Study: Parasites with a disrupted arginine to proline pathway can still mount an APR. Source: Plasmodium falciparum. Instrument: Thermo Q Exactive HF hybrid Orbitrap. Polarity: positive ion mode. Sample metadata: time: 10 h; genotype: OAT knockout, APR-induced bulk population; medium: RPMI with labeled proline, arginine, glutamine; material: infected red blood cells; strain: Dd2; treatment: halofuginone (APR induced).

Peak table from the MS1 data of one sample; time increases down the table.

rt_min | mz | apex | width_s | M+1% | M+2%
6.88 | 78.503 | 7.4e5 | 3 | - | -
6.88 | 702.506 | 6.4e5 | 3 | 41 | -
6.88 | 258.169 | 4.5e5 | 6 | - | -
6.88 | 78.503 | 4.4e5 | 3 | - | -
6.88 | 726.504 | 5.0e5 | 4 | 37 | -
6.89 | 143.118 | 5.7e5 | 2 | - | -
6.89 | 690.505 | 4.3e5 | 4 | 33 | -
6.89 | 130.159 | 4.0e5 | 5 | - | -
6.89 | 124.087 | 2.8e6 | 2 | - | -
6.89 | 128.131 | 4.2e5 | 1 | - | -
6.90 | 101.071 | 1.0e6 | 2 | - | -
6.90 | 216.085 | 8.2e5 | 7 | - | -
6.91 | 198.185 | 3.1e6 | 2 | - | -
6.91 | 692.521 | 1.5e6 | 3 | 43 | 10
6.91 | 127.125 | 5.9e5 | 1 | - | -
6.91 | 124.087 | 2.9e6 | 3 | - | -
6.91 | 776.578 | 1.1e6 | 5 | 42 | -
6.91 | 147.040 | 1.1e6 | 1 | - | -
6.91 | 113.035 | 9.7e5 | 1 | - | -
6.91 | 288.289 | 7.7e5 | 33 | - | -
6.91 | 143.118 | 7.0e5 | 4 | 9 | -
6.91 | 83.060 | 5.0e5 | 1 | - | -
6.91 | 135.067 | 4.5e5 | 1 | - | -
6.91 | 118.086 | 4.3e5 | 1 | - | -
6.91 | 74.096 | 1.4e6 | 5 | - | -
6.91 | 118.065 | 4.8e5 | 4 | - | -
6.92 | 198.185 | 3.3e6 | 2 | - | -
6.92 | 678.505 | 2.1e6 | 4 | 41 | 8
6.92 | 778.595 | 6.7e5 | 4 | - | -
6.92 | 676.490 | 5.0e5 | 4 | 44 | -
6.93 | 158.027 | 1.8e6 | 4 | 5 | -
6.93 | 127.125 | 1.4e6 | 1 | - | -
6.93 | 139.131 | 8.3e5 | 2 | - | -
6.93 | 141.000 | 5.6e5 | 8 | 6 | -
6.94 | 166.086 | 1.9e6 | 2 | 10 | -
6.94 | 187.225 | 9.3e5 | 2 | - | -
6.94 | 120.081 | 5.5e5 | 4 | 11 | -
6.94 | 172.133 | 4.6e5 | 7 | - | -
6.95 | 196.170 | 2.4e6 | 6 | 15 | -
6.95 | 139.131 | 1.2e6 | 1 | - | -
6.95 | 100.076 | 2.4e6 | 13 | 6 | -
6.95 | 127.125 | 1.7e6 | 2 | 13 | 3
6.95 | 218.100 | 5.5e5 | 4 | 9 | -
6.95 | 198.185 | 3.3e6 | 1 | 14 | -
6.95 | 84.509 | 5.7e5 | 6 | - | -
6.96 | 102.128 | 5.9e5 | 2 | - | -
6.97 | 118.065 | 5.1e5 | 11 | - | -
6.97 | 113.035 | 5.0e5 | 1 | - | -
6.98 | 196.170 | 2.5e6 | 3 | - | -
6.98 | 102.128 | 5.9e5 | 1 | - | -
6.99 | 139.131 | 9.5e5 | 1 | - | -
6.99 | 250.180 | 6.9e5 | 5 | - | -
6.99 | 130.159 | 5.6e5 | 8 | - | -
7.00 | 139.131 | 1.1e6 | 1 | - | -
7.00 | 231.170 | 5.8e5 | 4 | 13 | -
7.01 | 198.185 | 3.2e6 | 1 | - | -
7.01 | 182.081 | 6.3e5 | 1 | - | -
7.01 | 173.130 | 7.1e5 | 3 | - | -
7.02 | 124.087 | 2.3e6 | 4 | - | -
7.02 | 139.131 | 6.0e5 | 2 | - | -
7.02 | 198.185 | 3.2e6 | 2 | - | -
7.02 | 101.071 | 1.4e6 | 7 | 5 | -
7.02 | 146.165 | 8.6e5 | 4 | - | -
7.02 | 195.088 | 4.9e5 | 13 | - | -
7.03 | 279.093 | 8.5e5 | 32 | - | -
7.03 | 124.087 | 2.7e6 | 2 | - | -
7.03 | 182.081 | 1.6e6 | 2 | 12 | -
7.03 | 102.128 | 6.5e5 | 8 | - | -
7.03 | 172.133 | 4.8e5 | 8 | 15 | -
7.03 | 343.295 | 4.3e5 | 3 | 17 | -
7.04 | 158.027 | 9.2e5 | 2 | - | -
7.05 | 146.165 | 9.6e5 | 6 | - | -
7.05 | 644.425 | 6.3e5 | 4 | - | -
7.05 | 130.159 | 5.2e5 | 1 | - | -
7.06 | 124.087 | 2.6e6 | 1 | - | -
7.06 | 74.096 | 2.0e6 | 7 | - | -
7.08 | 216.085 | 7.5e5 | 5 | - | -
7.08 | 141.000 | 4.4e5 | 2 | - | -
7.08 | 100.076 | 2.2e6 | 2 | - | -
7.08 | 152.107 | 6.7e5 | 4 | 11 | -
7.08 | 199.189 | 4.1e5 | 2 | - | -
7.09 | 158.027 | 1.2e6 | 4 | - | -
7.09 | 124.087 | 1.7e6 | 4 | - | -
7.10 | 118.066 | 4.1e5 | 2 | - | -
7.13 | 158.027 | 1.1e6 | 1 | - | -
7.13 | 132.102 | 6.8e5 | 1 | - | -
7.14 | 196.170 | 2.5e6 | 4 | - | -
7.14 | 74.096 | 2.2e6 | 4 | - | -
7.14 | 700.451 | 4.7e5 | 4 | 40 | 8
7.14 | 678.469 | 2.1e6 | 4 | 38 | 9
7.14 | 184.073 | 1.3e6 | 5 | 5 | -
7.14 | 199.189 | 4.3e5 | 4 | 9 | -
7.15 | 132.102 | 2.7e6 | 1 | - | -
7.15 | 102.128 | 6.7e5 | 1 | - | -
7.16 | 787.667 | 1.8e6 | 4 | 50 | -
7.16 | 785.651 | 1.7e6 | 4 | 50 | -
7.16 | 101.071 | 9.5e5 | 6 | 6 | -
7.16 | 138.128 | 6.2e5 | 6 | - | -
7.16 | 74.096 | 2.3e6 | 1 | - | -
7.17 | 86.096 | 1.6e6 | 4 | 6 | -
